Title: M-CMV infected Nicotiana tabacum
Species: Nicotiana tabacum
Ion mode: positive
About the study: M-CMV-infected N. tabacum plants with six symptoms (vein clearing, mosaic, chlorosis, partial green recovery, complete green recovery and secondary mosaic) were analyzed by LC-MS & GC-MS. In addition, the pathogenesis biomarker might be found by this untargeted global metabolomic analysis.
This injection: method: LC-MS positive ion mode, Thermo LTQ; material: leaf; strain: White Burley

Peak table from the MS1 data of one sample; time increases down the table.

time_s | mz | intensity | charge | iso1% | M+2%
178 | 251.2 | 1.6e4 | - | - | -
178 | 461.5 | 1.4e4 | - | - | -
178 | 460.2 | 1.2e4 | - | - | -
178 | 214.1 | 6.9e4 | - | - | -
178 | 399.3 | 5.3e4 | - | - | -
178 | 216.2 | 3.0e4 | - | - | -
178 | 431.4 | 6.5e4 | - | - | -
178 | 369.3 | 4.0e4 | - | - | -
178 | 590.1 | 2.5e4 | 1 | 37 | -
178 | 337.2 | 1.8e4 | - | - | -
178 | 782.1 | 1.5e4 | - | - | -
178 | 328.2 | 1.4e4 | - | - | -
178 | 705.5 | 1.3e4 | - | - | -
178 | 318.3 | 1.2e4 | - | - | -
178 | 587.9 | 1.2e4 | - | - | -
179 | 521.7 | 6.4e4 | 1 | 53 | -
179 | 614.0 | 4.9e4 | - | - | -
179 | 523.8 | 4.6e4 | 1 | 31 | 12
179 | 316.0 | 4.3e4 | - | - | -
179 | 604.1 | 3.4e4 | - | - | -
179 | 611.9 | 3.3e4 | - | - | -
179 | 359.3 | 2.9e4 | - | - | -
179 | 275.5 | 2.7e4 | - | - | -
179 | 319.0 | 2.5e4 | - | - | -
179 | 581.9 | 2.3e4 | 1 | 58 | -
179 | 376.3 | 2.1e4 | - | - | -
179 | 381.3 | 2.1e4 | - | - | -
179 | 579.9 | 2.0e4 | 1 | 51 | -
179 | 789.9 | 1.5e4 | 1 | 69 | -
179 | 787.0 | 1.5e4 | - | - | -
179 | 274.5 | 1.4e4 | - | - | -
179 | 787.8 | 1.4e4 | - | - | -
179 | 667.8 | 1.4e4 | - | - | -
179 | 572.1 | 1.4e4 | - | - | -
179 | 485.4 | 1.2e4 | - | - | -
179 | 601.8 | 1.2e4 | - | - | -
179 | 509.4 | 5.2e4 | 1 | 46 | 26
179 | 730.0 | 4.2e4 | - | - | -
179 | 374.3 | 3.0e4 | - | - | -
179 | 575.5 | 2.6e4 | - | - | -
179 | 798.0 | 2.2e4 | - | - | -
179 | 315.3 | 2.0e4 | - | - | -
179 | 503.5 | 1.8e4 | - | - | -
179 | 277.2 | 1.7e4 | - | - | -
180 | 732.1 | 3.7e4 | - | - | -
180 | 632.1 | 3.2e4 | 1 | 26 | 24
180 | 231.2 | 3.2e4 | - | - | -
180 | 535.4 | 2.6e4 | - | - | -
180 | 325.3 | 1.9e4 | - | - | -
180 | 238.3 | 1.8e4 | - | - | -
180 | 513.2 | 1.5e4 | - | - | -
180 | 452.1 | 1.4e4 | - | - | -
180 | 541.3 | 1.3e4 | - | - | -
180 | 289.5 | 1.2e4 | - | - | -
180 | 346.2 | 4.7e4 | - | - | -
180 | 630.0 | 2.8e4 | 1 | 50 | -
180 | 403.4 | 2.6e4 | - | - | -
180 | 167.1 | 2.5e4 | - | - | -
180 | 188.1 | 2.4e4 | - | - | -
180 | 570.1 | 1.4e4 | - | - | -
180 | 261.7 | 1.3e4 | - | - | -
181 | 262.9 | 5.7e4 | 1 | 17 | -
181 | 207.1 | 5.6e4 | 1 | 24 | -
181 | 794.9 | 4.9e4 | 1 | 51 | -
181 | 404.1 | 4.6e4 | - | - | -
181 | 469.4 | 4.0e4 | 1 | 29 | -
181 | 225.1 | 3.6e4 | - | - | -
181 | 345.9 | 3.2e4 | - | - | -
181 | 183.1 | 2.4e4 | - | - | -
181 | 330.2 | 1.6e4 | - | - | -
181 | 148.1 | 1.5e4 | - | - | -
181 | 263.1 | 2.4e4 | - | - | -
181 | 471.4 | 1.4e4 | - | - | -
181 | 507.9 | 1.2e4 | - | - | -
182 | 554.1 | 2.6e4 | - | - | -
182 | 213.1 | 2.0e4 | - | - | -
182 | 428.8 | 1.2e4 | - | - | -
182 | 219.1 | 5.8e4 | - | - | -
182 | 218.2 | 5.7e4 | - | - | -
182 | 559.4 | 5.6e4 | 1 | 27 | -
182 | 195.3 | 4.7e4 | - | - | -
182 | 413.4 | 3.1e4 | - | - | -
182 | 553.2 | 2.5e4 | - | - | -
182 | 414.2 | 2.1e4 | - | - | -
182 | 429.4 | 2.0e4 | - | - | -
182 | 525.3 | 2.0e4 | - | - | -
182 | 430.4 | 1.2e4 | - | - | -
182 | 604.4 | 1.2e4 | - | - | -
182 | 607.0 | 3.1e4 | - | - | -
182 | 142.1 | 2.9e4 | - | - | -
182 | 483.2 | 2.3e4 | - | - | -
182 | 505.4 | 2.1e4 | - | - | -
182 | 321.2 | 1.6e4 | - | - | -
183 | 798.3 | 6.7e4 | - | - | -
183 | 518.3 | 2.9e4 | - | - | -
183 | 626.4 | 2.9e4 | 1 | 42 | -
183 | 351.2 | 2.9e4 | - | - | -
183 | 443.4 | 2.7e4 | 1 | 45 | -
183 | 606.1 | 2.7e4 | - | - | -
183 | 569.3 | 2.5e4 | - | - | -
183 | 227.2 | 6.1e4 | - | - | -
183 | 389.1 | 5.3e4 | - | - | -
183 | 442.3 | 3.0e4 | - | - | -
183 | 190.1 | 2.2e4 | - | - | -
183 | 488.2 | 2.1e4 | - | - | -
183 | 809.7 | 2.0e4 | - | - | -
183 | 797.1 | 1.7e4 | - | - | -
183 | 473.3 | 1.6e4 | - | - | -
183 | 226.3 | 1.5e4 | - | - | -
183 | 191.2 | 1.5e4 | - | - | -
183 | 462.8 | 1.3e4 | - | - | -
184 | 496.5 | 2.0e4 | - | - | -
184 | 220.2 | 1.9e4 | - | - | -
184 | 669.1 | 1.5e4 | - | - | -
184 | 736.1 | 2.8e4 | 1 | 31 | -
184 | 296.0 | 2.0e4 | - | - | -
184 | 300.2 | 1.4e4 | - | - | -
184 | 289.2 | 1.3e4 | - | - | -
184 | 92.1 | 1.2e4 | - | - | -
184 | 448.3 | 1.2e4 | - | - | -
184 | 254.2 | 1.2e4 | - | - | -
184 | 736.4 | 3.8e4 | 1 | 23 | -
184 | 768.1 | 2.1e4 | 1 | 44 | -
184 | 807.4 | 1.6e4 | - | - | -
184 | 668.5 | 1.2e4 | - | - | -
185 | 182.1 | 6.0e4 | - | - | -
185 | 162.1 | 4.5e4 | - | - | -
185 | 638.1 | 3.0e4 | - | - | -
185 | 452.3 | 1.7e4 | - | - | -
185 | 493.2 | 1.7e4 | - | - | -
185 | 498.4 | 1.5e4 | - | - | -
185 | 352.3 | 1.3e4 | - | - | -
185 | 337.3 | 5.8e4 | 1 | 27 | -
185 | 492.2 | 2.9e4 | - | - | -
185 | 643.4 | 1.7e4 | - | - | -
185 | 332.1 | 1.7e4 | - | - | -
185 | 353.2 | 1.3e4 | - | - | -
186 | 262.2 | 2.0e4 | - | - | -
186 | 401.3 | 2.0e4 | - | - | -
186 | 158.2 | 1.8e4 | - | - | -
186 | 497.4 | 1.7e4 | - | - | -
186 | 445.4 | 1.6e4 | - | - | -
186 | 322.3 | 1.4e4 | - | - | -
186 | 540.5 | 1.3e4 | - | - | -
186 | 411.4 | 5.2e4 | - | - | -
186 | 534.6 | 3.6e4 | - | - | -
186 | 482.3 | 2.7e4 | 1 | 51 | -
186 | 309.2 | 1.4e4 | - | - | -
186 | 711.2 | 1.3e4 | - | - | -
186 | 290.2 | 1.3e4 | - | - | -
186 | 364.1 | 1.3e4 | - | - | -
186 | 691.2 | 1.2e4 | - | - | -
187 | 268.2 | 2.2e4 | - | - | -
187 | 476.3 | 1.4e4 | - | - | -
187 | 284.3 | 1.3e4 | - | - | -
187 | 596.4 | 1.9e4 | 1 | 55 | -
187 | 568.2 | 1.5e4 | - | - | -
187 | 524.2 | 1.3e4 | - | - | -
188 | 218.1 | 4.5e4 | - | - | -
188 | 266.1 | 3.3e4 | - | - | -
188 | 547.4 | 1.7e4 | 1 | 33 | -
188 | 847.9 | 1.5e4 | - | - | -
188 | 428.4 | 1.5e4 | - | - | -
188 | 528.3 | 1.2e4 | - | - | -
188 | 235.1 | 3.9e4 | - | - | -
188 | 346.3 | 2.7e4 | - | - | -
188 | 347.4 | 2.3e4 | - | - | -
188 | 85.0 | 1.8e4 | - | - | -
188 | 240.2 | 1.6e4 | - | - | -
188 | 348.3 | 1.4e4 | - | - | -
188 | 418.2 | 4.7e4 | 1 | 30 | -
189 | 305.2 | 5.1e4 | - | - | -
189 | 489.4 | 3.7e4 | - | - | -
189 | 695.4 | 3.2e4 | - | - | -
189 | 740.3 | 1.7e4 | - | - | -
189 | 519.3 | 3.5e4 | - | - | -
189 | 411.4 | 2.4e4 | - | - | -
189 | 257.1 | 1.9e4 | - | - | -
189 | 271.2 | 1.8e4 | - | - | -
189 | 329.4 | 1.3e4 | - | - | -
190 | 356.0 | 5.7e4 | 1 | 30 | 10
190 | 395.3 | 3.0e4 | 1 | 32 | -
190 | 340.3 | 2.8e4 | - | - | -
190 | 345.5 | 1.5e4 | - | - | -
190 | 361.3 | 1.4e4 | - | - | -
190 | 324.2 | 1.4e4 | - | - | -
190 | 231.2 | 1.4e4 | - | - | -
190 | 685.3 | 1.3e4 | - | - | -
190 | 475.7 | 1.3e4 | - | - | -
190 | 436.7 | 1.8e4 | - | - | -
190 | 553.6 | 1.7e4 | - | - | -
190 | 499.4 | 1.7e4 | - | - | -
190 | 165.1 | 1.5e4 | - | - | -
190 | 335.3 | 1.5e4 | - | - | -
190 | 453.2 | 1.4e4 | - | - | -
190 | 605.3 | 1.2e4 | - | - | -
190 | 397.2 | 1.2e4 | - | - | -
191 | 431.5 | 4.7e4 | - | - | -
191 | 176.1 | 2.2e4 | - | - | -
191 | 684.3 | 1.5e4 | - | - | -
191 | 471.4 | 4.5e4 | 1 | 34 | -
191 | 400.2 | 3.6e4 | - | - | -
191 | 465.5 | 2.3e4 | - | - | -
191 | 452.4 | 2.2e4 | - | - | -
191 | 250.2 | 1.2e4 | - | - | -
191 | 215.2 | 3.4e4 | - | - | -
191 | 405.4 | 1.8e4 | - | - | -
191 | 569.2 | 1.3e4 | 1 | 41 | -
191 | 588.3 | 1.3e4 | - | - | -
192 | 554.1 | 5.1e4 | 1 | 36 | -
192 | 374.3 | 2.7e4 | - | - | -
192 | 710.5 | 6.8e4 | 1 | 34 | -
192 | 272.3 | 4.7e4 | 1 | 26 | -
192 | 654.3 | 2.1e4 | - | - | -
192 | 430.3 | 1.6e4 | - | - | -
192 | 427.0 | 1.3e4 | - | - | -
193 | 414.4 | 1.8e4 | - | - | -
193 | 511.7 | 1.8e4 | - | - | -
193 | 741.4 | 1.3e4 | - | - | -
193 | 687.7 | 5.9e4 | - | - | -
193 | 999.7 | 3.8e4 | - | - | -
193 | 686.5 | 3.8e4 | - | - | -
193 | 449.4 | 3.1e4 | - | - | -
193 | 347.4 | 1.7e4 | - | - | -
193 | 477.2 | 4.5e4 | - | - | -
193 | 139.1 | 4.2e4 | 1 | 15 | -
193 | 489.2 | 3.6e4 | - | - | -
193 | 758.3 | 1.8e4 | 1 | 62 | -
193 | 348.3 | 1.5e4 | - | - | -
193 | 138.1 | 1.4e4 | - | - | -
194 | 489.5 | 6.2e4 | 1 | 49 | -
194 | 483.9 | 6.0e4 | 1 | 27 | -
194 | 298.2 | 5.8e4 | - | - | -
194 | 540.2 | 4.4e4 | 1 | 39 | 21
194 | 450.2 | 2.9e4 | - | - | -
194 | 517.1 | 2.4e4 | - | - | -
194 | 757.0 | 2.3e4 | - | - | -
194 | 578.3 | 1.7e4 | - | - | -
194 | 545.5 | 1.5e4 | - | - | -
194 | 855.2 | 4.2e4 | 1 | 59 | 22
194 | 303.3 | 3.1e4 | - | - | -
194 | 484.4 | 2.7e4 | - | - | -
194 | 872.0 | 2.2e4 | 1 | 54 | -
194 | 400.2 | 2.0e4 | - | - | -
194 | 511.4 | 1.5e4 | - | - | -
195 | 397.1 | 5.0e4 | - | - | -
195 | 685.7 | 4.1e4 | - | - | -
195 | 700.2 | 3.8e4 | - | - | -
195 | 468.1 | 2.3e4 | - | - | -
195 | 422.2 | 1.9e4 | - | - | -
195 | 375.2 | 1.5e4 | - | - | -
195 | 630.7 | 1.4e4 | - | - | -
195 | 549.3 | 1.3e4 | - | - | -
195 | 604.5 | 3.0e4 | 1 | 39 | -
195 | 509.0 | 2.4e4 | 1 | 30 | -
195 | 500.1 | 2.3e4 | - | - | -
195 | 501.0 | 1.4e4 | - | - | -
195 | 487.2 | 1.2e4 | - | - | -
195 | 297.3 | 1.2e4 | - | - | -
196 | 807.5 | 4.0e4 | 1 | 42 | 28
196 | 467.1 | 4.0e4 | - | - | -
196 | 295.4 | 2.9e4 | - | - | -
196 | 296.3 | 2.1e4 | - | - | -
196 | 231.1 | 1.6e4 | - | - | -
196 | 567.5 | 1.3e4 | - | - | -
196 | 334.0 | 1.2e4 | - | - | -
196 | 386.3 | 1.2e4 | - | - | -
196 | 497.4 | 6.5e4 | 1 | 34 | -
196 | 305.2 | 5.4e4 | 1 | 22 | -
196 | 434.2 | 5.2e4 | - | - | -
196 | 516.3 | 3.8e4 | - | - | -
196 | 491.5 | 2.1e4 | - | - | -
196 | 604.3 | 1.9e4 | 1 | 60 | -
196 | 252.2 | 1.8e4 | - | - | -
196 | 270.4 | 1.7e4 | - | - | -
196 | 355.4 | 1.2e4 | - | - | -
196 | 269.2 | 2.8e4 | - | - | -
196 | 439.5 | 2.0e4 | 1 | 37 | -
196 | 527.7 | 1.7e4 | - | - | -
196 | 525.4 | 1.4e4 | - | - | -
196 | 350.4 | 1.4e4 | - | - | -
196 | 553.2 | 1.4e4 | - | - | -
196 | 488.2 | 1.2e4 | - | - | -
196 | 569.5 | 1.2e4 | 1 | 42 | -
197 | 466.2 | 3.0e4 | - | - | -
197 | 226.2 | 2.8e4 | - | - | -
197 | 471.4 | 2.4e4 | 1 | 37 | -
197 | 373.3 | 1.7e4 | - | - | -
197 | 240.1 | 3.8e4 | - | - | -
197 | 423.3 | 3.4e4 | 1 | 31 | -
197 | 409.4 | 1.7e4 | - | - | -
198 | 404.1 | 6.3e4 | - | - | -
198 | 159.1 | 5.2e4 | - | - | -
198 | 268.2 | 3.6e4 | - | - | -
198 | 462.3 | 2.7e4 | - | - | -
198 | 643.5 | 1.9e4 | - | - | -
198 | 341.3 | 1.4e4 | - | - | -
198 | 463.4 | 1.9e4 | - | - | -
198 | 389.3 | 1.4e4 | - | - | -
198 | 458.3 | 1.3e4 | - | - | -
199 | 515.4 | 1.4e4 | - | - | -
199 | 448.1 | 1.3e4 | - | - | -
199 | 332.3 | 1.3e4 | - | - | -
199 | 590.4 | 3.0e4 | 1 | 33 | 25
199 | 247.3 | 1.6e4 | - | - | -
199 | 428.4 | 1.5e4 | - | - | -
199 | 222.2 | 1.4e4 | - | - | -
199 | 568.5 | 1.4e4 | - | - | -
199 | 523.5 | 4.6e4 | 1 | 31 | -
199 | 379.3 | 4.5e4 | 1 | 32 | 14
199 | 406.2 | 2.5e4 | - | - | -
199 | 442.1 | 1.2e4 | - | - | -
200 | 641.3 | 4.0e4 | - | - | -
200 | 685.3 | 1.8e4 | - | - | -
200 | 365.2 | 1.5e4 | - | - | -
200 | 337.4 | 3.0e4 | - | - | -
200 | 694.4 | 1.5e4 | - | - | -
200 | 86.2 | 1.3e4 | - | - | -
200 | 855.8 | 1.2e4 | 1 | 82 | -
201 | 853.8 | 1.3e4 | - | - | -
201 | 555.5 | 1.3e4 | - | - | -
201 | 307.3 | 6.1e4 | 1 | 21 | -
201 | 712.7 | 5.5e4 | - | - | -
201 | 710.5 | 4.7e4 | 1 | 52 | -
201 | 739.3 | 2.8e4 | - | - | -
201 | 757.1 | 2.0e4 | - | - | -
201 | 542.3 | 1.9e4 | - | - | -
201 | 742.4 | 1.6e4 | - | - | -
201 | 760.4 | 1.5e4 | 1 | 68 | -
201 | 748.4 | 1.5e4 | - | - | -
201 | 768.3 | 1.2e4 | - | - | -
201 | 716.1 | 2.3e4 | - | - | -
201 | 707.6 | 1.8e4 | - | - | -
201 | 853.5 | 1.3e4 | - | - | -
202 | 647.6 | 1.8e4 | - | - | -
202 | 856.2 | 1.2e4 | - | - | -
202 | 316.3 | 1.2e4 | - | - | -
202 | 685.8 | 2.2e4 | - | - | -
202 | 215.2 | 2.1e4 | - | - | -
203 | 564.5 | 5.2e4 | 1 | 29 | 22
203 | 838.7 | 5.2e4 | 1 | 29 | -
203 | 268.2 | 4.6e4 | - | - | -
203 | 129.1 | 2.0e4 | - | - | -
203 | 427.3 | 1.8e4 | - | - | -
203 | 262.2 | 1.6e4 | - | - | -
203 | 273.3 | 1.4e4 | - | - | -
203 | 461.9 | 1.3e4 | - | - | -
203 | 869.8 | 4.9e4 | 1 | 55 | 28
203 | 418.2 | 4.3e4 | 1 | 46 | -
203 | 473.5 | 3.2e4 | 1 | 35 | -
203 | 642.2 | 2.4e4 | - | - | -
203 | 443.5 | 2.0e4 | - | - | -
203 | 410.6 | 1.7e4 | - | - | -
203 | 464.1 | 1.6e4 | - | - | -
203 | 229.2 | 1.6e4 | - | - | -
203 | 423.4 | 1.6e4 | - | - | -
203 | 254.2 | 1.6e4 | - | - | -
203 | 212.2 | 1.5e4 | - | - | -
203 | 446.5 | 1.5e4 | - | - | -
203 | 673.6 | 1.4e4 | - | - | -
204 | 430.2 | 6.3e4 | 1 | 37 | -
204 | 455.4 | 5.6e4 | - | - | -
204 | 435.3 | 5.6e4 | 1 | 27 | -
204 | 450.2 | 4.5e4 | - | - | -
204 | 253.2 | 4.0e4 | - | - | -
204 | 251.2 | 3.5e4 | - | - | -
204 | 444.1 | 3.4e4 | - | - | -
204 | 674.4 | 3.4e4 | 1 | 33 | -
204 | 406.2 | 3.3e4 | - | - | -
204 | 679.5 | 3.0e4 | - | - | -
204 | 175.2 | 2.2e4 | - | - | -
204 | 116.0 | 2.1e4 | - | - | -
204 | 774.5 | 2.1e4 | 1 | 56 | -
204 | 257.3 | 1.7e4 | - | - | -
204 | 407.3 | 1.6e4 | - | - | -
204 | 457.7 | 1.5e4 | - | - | -
204 | 365.2 | 1.3e4 | - | - | -
204 | 252.2 | 3.7e4 | - | - | -
204 | 790.3 | 2.8e4 | 1 | 40 | -
205 | 538.2 | 4.8e4 | 1 | 38 | -
205 | 329.3 | 3.8e4 | 1 | 24 | -
205 | 534.3 | 2.2e4 | - | - | -
205 | 449.5 | 2.2e4 | - | - | -
205 | 357.3 | 2.0e4 | - | - | -
205 | 535.2 | 1.9e4 | - | - | -
205 | 517.4 | 1.9e4 | - | - | -
205 | 536.2 | 1.9e4 | - | - | -
205 | 543.4 | 1.6e4 | - | - | -
205 | 414.5 | 1.5e4 | - | - | -
205 | 270.2 | 1.5e4 | - | - | -
205 | 544.3 | 1.2e4 | - | - | -
205 | 327.2 | 4.9e4 | - | - | -
205 | 434.2 | 3.6e4 | - | - | -
205 | 439.5 | 3.5e4 | 1 | 23 | -
205 | 324.2 | 1.8e4 | - | - | -
205 | 463.7 | 1.2e4 | - | - | -
205 | 510.3 | 1.2e4 | - | - | -
205 | 643.3 | 1.2e4 | - | - | -
205 | 246.1 | 1.2e4 | - | - | -
206 | 644.3 | 3.4e4 | 1 | 35 | -
